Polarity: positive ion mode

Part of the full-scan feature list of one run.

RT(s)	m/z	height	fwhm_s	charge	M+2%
991	659.617	2.9e1	8	-	-
991	508.479	2.4e1	4	-	-
991	734.744	2.3e1	7	-	-
991	506.466	1.7e1	3	-	-
991	720.739	1.7e1	4	-	-
991	197.978	1.4e1	10	-	-
991	111.517	1.2e1	3	-	-
992	265.966	5.0e1	11	-	-
992	538.534	4.7e1	16	-	-
992	577.536	4.2e1	6	-	-
992	686.653	3.1e1	3	-	-
992	670.620	2.8e1	3	-	-
992	621.427	2.6e1	7	-	-
992	573.520	2.2e1	4	-	-
992	397.296	2.0e1	5	-	-
992	625.652	1.8e1	8	-	-
992	638.654	5.1e1	24	-	-
992	680.705	3.1e1	6	-	-
992	541.549	2.8e1	4	-	-
992	611.629	2.6e1	7	-	-
992	657.607	2.4e1	6	-	-
992	509.488	1.7e1	6	-	-
992	157.087	1.3e1	5	-	-
992	105.955	1.2e1	7	-	-
992	124.086	1.1e1	8	-	-
992	421.325	1.0e1	4	-	-
993	273.165	4.7e1	7	-	-
993	563.537	2.7e1	5	-	-
993	629.580	2.6e1	4	-	-
993	694.672	2.5e1	3	-	-
993	623.525	1.8e1	4	-	-
993	550.530	4.1e1	6	-	-
993	603.555	3.2e1	4	-	-
993	520.477	2.8e1	7	-	-
993	677.677	2.7e1	3	-	-
993	561.512	2.1e1	3	-	-
993	516.454	1.8e1	4	-	-
993	485.349	1.4e1	7	-	-
994	568.580	5.3e1	8	-	-
994	413.273	4.4e1	3	1	-
994	546.502	2.3e1	4	-	-
994	587.526	2.2e1	4	-	-
994	229.140	3.7e1	7	-	-
994	631.588	3.1e1	16	-	-
994	647.619	3.1e1	9	-	-
994	555.552	2.1e1	5	-	-
994	701.667	1.8e1	5	-	-
995	610.618	4.6e1	5	-	-
995	548.520	4.2e1	5	1	-
995	182.190	2.7e1	7	-	-
995	537.524	2.5e1	5	-	-
995	487.361	2.3e1	5	-	-
995	682.614	2.0e1	3	-	-
995	484.484	1.6e1	7	-	-
995	664.667	4.0e1	4	-	-
995	676.674	3.8e1	9	-	-
995	706.714	3.2e1	6	-	-
995	362.929	2.9e1	7	-	-
995	103.956	2.1e1	6	-	-
995	419.305	1.7e1	8	-	-
995	734.773	1.7e1	5	-	-
995	740.702	1.3e1	3	-	-
995	136.021	1.3e1	7	-	-
996	616.572	4.6e1	14	-	-
996	702.694	2.9e1	4	-	-
996	635.629	2.9e1	6	-	-
996	651.654	2.8e1	6	-	-
996	541.560	2.3e1	8	-	-
996	442.303	1.4e1	5	-	-
996	741.876	1.0e1	6	-	-
996	630.596	4.5e1	19	-	-
996	666.689	3.0e1	4	-	-
996	628.565	2.8e1	8	-	-
996	512.516	2.8e1	12	-	-
996	613.538	2.6e1	9	-	-
996	652.569	1.9e1	2	-	-
996	584.622	1.9e1	6	-	-
997	619.577	3.8e1	6	-	-
997	512.505	2.4e1	5	-	-
997	487.373	2.3e1	5	-	-
997	506.471	1.7e1	5	-	-
997	730.720	1.7e1	3	-	-
997	498.907	1.6e1	4	-	-
997	671.639	1.5e1	4	-	-
997	562.534	4.1e1	8	-	-
997	430.913	3.0e1	9	-	-
997	603.564	2.9e1	3	-	-
997	600.557	2.8e1	6	-	-
997	510.508	2.4e1	5	-	-
997	535.495	2.3e1	9	-	-
997	677.636	2.3e1	3	-	-
997	631.576	2.1e1	3	-	-
997	722.595	1.7e1	6	-	-
997	612.642	1.5e1	3	-	-
997	505.435	1.4e1	3	-	-
997	570.469	1.2e1	3	-	-
998	662.651	5.0e1	10	-	-
998	526.528	4.4e1	27	-	-
998	673.637	2.0e1	5	-	-
998	112.087	1.7e1	11	-	-
998	470.459	1.4e1	4	-	-
998	301.144	1.3e1	4	-	-
998	593.578	4.3e1	4	-	-
998	644.608	4.0e1	8	-	-
998	666.672	3.8e1	7	-	-
998	704.707	2.9e1	8	-	-
998	649.639	2.9e1	8	-	-
998	721.567	2.2e1	10	-	-
998	663.665	2.0e1	4	-	-
999	610.627	5.0e1	13	-	-
999	574.522	3.8e1	6	-	-
999	609.600	3.4e1	3	-	-
999	661.645	3.3e1	12	-	-
999	565.545	3.0e1	10	-	-
999	639.656	2.8e1	7	-	-
999	559.377	1.5e1	2	-	-
1000	621.611	4.1e1	9	-	-
1000	522.497	3.9e1	13	1	-
1000	674.652	3.8e1	9	1	-
1000	607.592	3.6e1	5	-	-
1000	652.675	3.4e1	8	-	-
1000	639.216	1.8e1	3	-	-
1000	684.641	1.8e1	2	-	-
1000	184.984	1.4e1	7	-	-
1000	273.168	4.5e1	8	-	-
1000	624.643	4.3e1	7	-	-
1000	617.567	3.2e1	4	-	-
1000	668.642	3.2e1	4	-	-
1000	304.972	3.0e1	14	-	-
1000	587.525	2.6e1	12	-	-
1000	355.287	2.3e1	8	-	-
1000	537.508	2.1e1	4	-	-
1000	616.147	2.0e1	4	-	-
1000	338.335	1.8e1	11	-	-
1000	629.581	1.6e1	3	-	-
1000	653.574	1.5e1	5	-	-
1000	243.116	1.0e1	4	-	-
1001	672.633	2.8e1	4	-	-
1001	679.685	2.4e1	6	-	-
1001	718.729	2.0e1	4	-	-
1001	170.099	1.5e1	7	-	-
1001	659.628	2.6e1	4	-	-
1001	469.917	2.2e1	3	-	-
1001	541.557	1.9e1	11	-	-
1001	617.138	1.3e1	5	-	-
1001	555.454	1.2e1	3	-	-
1001	492.447	1.1e1	8	-	-
1002	645.607	2.6e1	12	-	-
1002	167.036	2.5e1	4	-	-
1002	714.670	2.0e1	3	-	-
1002	279.158	5.2e1	3	-	-
1002	215.125	3.8e1	12	-	-
1002	496.488	2.6e1	5	-	-
1002	529.415	2.1e1	4	-	-
1002	464.412	1.3e1	4	-	-
1002	833.629	1.0e1	3	-	-
1003	569.571	2.6e1	12	-	-
1003	546.496	2.4e1	7	-	-
1003	626.195	2.1e1	6	-	-
1003	531.382	2.0e1	7	-	-
1003	326.879	1.7e1	6	-	-
1003	506.465	1.4e1	6	-	-
1003	514.519	1.4e1	3	-	-
1003	550.530	5.0e1	13	-	-
1003	615.140	3.2e1	10	-	-
1003	674.660	2.8e1	5	-	-
1003	656.601	2.6e1	7	-	-
1003	612.636	2.4e1	3	-	-
1003	521.480	1.6e1	5	-	-
1003	359.237	1.5e1	5	-	-
1003	640.682	1.5e1	5	-	-
1004	692.696	3.2e1	7	-	-
1004	399.304	3.1e1	11	-	-
1004	647.629	2.8e1	6	-	-
1004	570.588	2.7e1	9	-	-
1004	471.323	2.7e1	3	-	-
1004	657.605	2.0e1	8	-	-
1004	691.460	1.5e1	6	-	-
1004	493.445	1.2e1	4	-	-
1004	102.131	3.1e1	5	-	-
1004	589.543	3.0e1	9	-	-
1004	371.314	3.0e1	2	-	-
1004	631.586	2.6e1	6	-	-
1004	573.508	2.4e1	5	-	-
1004	597.608	2.3e1	10	-	-
1004	559.493	1.9e1	17	-	-
1005	624.197	5.2e1	10	1	-
1005	553.545	2.7e1	13	-	-
1005	575.531	2.4e1	7	-	-
1005	600.545	3.7e1	6	-	-
1005	638.210	2.8e1	9	-	-
1005	702.693	2.8e1	7	-	-
1005	694.719	1.9e1	4	-	-
1005	515.349	1.9e1	6	-	-
1005	701.667	1.6e1	4	-	-
1005	677.681	1.5e1	4	-	-
1005	622.407	1.3e1	3	-	-
1006	690.686	3.5e1	7	-	-
1006	658.620	3.3e1	9	-	-
1006	635.629	3.2e1	7	-	-
